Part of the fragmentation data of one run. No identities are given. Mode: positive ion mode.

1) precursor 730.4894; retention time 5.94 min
strong (>30%): 74.0971 183.1625
medium (5-30%): 147.1856 185.1594 292.2287
weak (<5%): 57.0708 59.0501 162.7972 186.9479 207.0280 294.2278 296.7630 401.2932 539.2900 546.6875 550.0284 550.6422 682.6798 726.6119

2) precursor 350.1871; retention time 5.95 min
strong (>30%): 74.0971 132.0552
medium (5-30%): 96.0790 303.3256
weak (<5%): 55.0708

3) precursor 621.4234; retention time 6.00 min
strong (>30%): 74.0971 183.1628
medium (5-30%): 147.1858 185.1601 303.3230 621.4214
weak (<5%): 102.1109 211.1503 485.9303

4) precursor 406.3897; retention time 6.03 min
strong (>30%): 74.0970
medium (5-30%): 73.9979 75.1003 76.0635 268.1977 394.1110

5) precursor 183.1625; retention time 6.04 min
strong (>30%): 74.0971
medium (5-30%): 57.0706 113.9640
weak (<5%): 72.9378 131.9742 141.9594 159.9696

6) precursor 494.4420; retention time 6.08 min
strong (>30%): 74.0971
medium (5-30%): 57.0708 303.3217
weak (<5%): 64.0956 207.9805 385.9424

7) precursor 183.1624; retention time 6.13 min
strong (>30%): 74.0970
medium (5-30%): 57.0706 113.9641 131.9743
weak (<5%): 56.9430 71.0609 72.9378 90.9482 159.9691

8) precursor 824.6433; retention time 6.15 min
strong (>30%): 74.0971
medium (5-30%): 59.0499 133.1015
weak (<5%): 69.0341 145.1865 268.0761 303.3419 570.8538 710.0747

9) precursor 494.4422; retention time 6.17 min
strong (>30%): 74.0971
medium (5-30%): 57.0706 188.0840 303.3383
weak (<5%): 54.0479 72.9867

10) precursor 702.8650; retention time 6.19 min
strong (>30%): 90.9772 158.9645 226.9517
medium (5-30%): 59.0499 89.0602 129.9877
weak (<5%): 66.0586 87.9277 87.9872 112.1435 197.9737 582.4622

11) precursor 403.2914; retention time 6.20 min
strong (>30%): 74.0971
medium (5-30%): 80.9483 82.9455 90.9768 129.9879 183.1626 220.2101
weak (<5%): 69.9675 178.8485 185.1604 249.9919 303.3304 304.7493 366.2887

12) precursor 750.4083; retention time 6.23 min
strong (>30%): 709.3811
medium (5-30%): 216.9223 653.3127 693.3506 750.4045
weak (<5%): 57.0707 59.0499 74.0973 80.9485 90.9770 147.1180 158.9642 224.1750 226.9517 228.1442 269.0952 299.0231 331.1458 333.0677 387.2098 401.3369 431.1188 471.1505 487.1826 631.4300 677.3204 693.2234 709.5005

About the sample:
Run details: run type: pooled QC
Project: ChemProp2-Xenobiotic Metabolism
